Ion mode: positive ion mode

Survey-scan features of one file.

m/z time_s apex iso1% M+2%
210.929 185 5.1e0 - -
231.163 186 2.7e1 - -
117.938 186 1.4e1 - -
145.929 187 1.4e1 - -
102.092 187 7.1e0 - -
130.969 188 4.6e1 - -
112.021 188 7.1e0 - -
100.513 189 7.1e0 - -
130.012 190 6.1e0 - -
130.068 193 1.6e1 - -
114.974 193 1.4e1 - -
208.934 193 5.1e0 - -
146.062 194 2.1e1 - -
441.991 195 9.1e0 - -
111.025 195 2.5e1 - -
353.066 195 2.4e1 - -
169.974 196 8.1e0 - -
236.937 196 6.1e0 - -
115.970 198 1.2e1 - -
102.014 199 1.1e1 - -
375.208 199 5.1e0 - -
110.021 200 7.1e0 - -
156.962 200 6.1e0 - -
158.004 200 1.5e1 - -
100.512 200 6.1e0 - -
102.036 200 5.5e0 - -
102.096 201 7.1e0 - -
117.942 201 6.1e0 - -
186.959 201 2.5e1 - -
112.968 201 1.0e1 - -
117.935 201 9.1e0 - -
128.953 202 4.1e1 - -
604.152 202 1.4e1 - -
191.143 202 9.1e0 - -
595.138 202 6.1e0 - -
141.959 203 4.1e1 - -
599.105 203 3.1e1 32 -
599.115 204 2.9e1 34 -
112.015 205 1.2e1 - -
169.968 207 9.1e0 - -
128.955 208 4.3e1 - -
382.122 208 7.1e0 - -
102.020 208 6.0e0 - -
102.098 208 5.1e0 - -
788.136 209 7.1e0 - -
186.956 209 2.9e1 - -
114.972 209 1.8e1 - -
141.961 210 3.9e1 - -
130.007 210 5.1e0 - -
100.512 211 6.1e0 - -
117.960 211 6.1e0 - -
139.028 211 7.2e0 - -
142.960 211 6.1e0 - -
154.986 212 1.1e1 - -
156.960 213 5.1e0 - -
102.015 214 6.8e0 - -
412.019 214 6.1e0 - -
347.112 215 4.3e1 - -
158.002 215 9.1e0 - -
111.982 215 1.2e1 - -
100.508 215 7.1e0 - -
597.107 216 4.6e1 - -
327.182 217 1.8e1 - -
102.096 217 7.1e0 - -
561.070 217 6.1e0 - -
608.054 218 4.6e1 - -
680.024 218 3.9e1 60 -
141.965 218 3.6e1 - -
1214.091 218 3.5e1 - -
677.995 218 5.1e0 - -
182.963 219 8.1e0 - -
115.964 219 8.1e0 - -
128.956 220 3.8e1 - -
437.158 220 1.4e1 - -
145.930 220 1.4e1 - -
157.998 220 1.1e1 - -
177.053 221 2.8e1 - -
112.960 221 1.1e1 - -
258.878 221 6.1e0 - -
209.150 222 2.1e1 - -
444.177 222 1.7e1 - -
102.094 222 9.1e0 - -
303.862 222 5.1e0 - -
130.011 222 1.1e1 - -
128.952 223 4.2e1 - -
263.134 223 9.1e0 - -
113.967 223 5.1e1 - -
111.023 224 2.5e1 - -
479.045 224 9.1e0 - -
147.040 224 8.1e0 - -
129.958 224 6.1e0 - -
186.952 225 2.6e1 - -
110.023 225 9.1e0 - -
112.021 226 1.2e1 - -
102.019 226 7.9e0 - -
145.936 226 1.2e1 - -
110.019 226 1.0e1 - -
129.041 227 4.5e0 - -
114.973 227 1.3e1 - -
245.178 227 1.1e1 - -
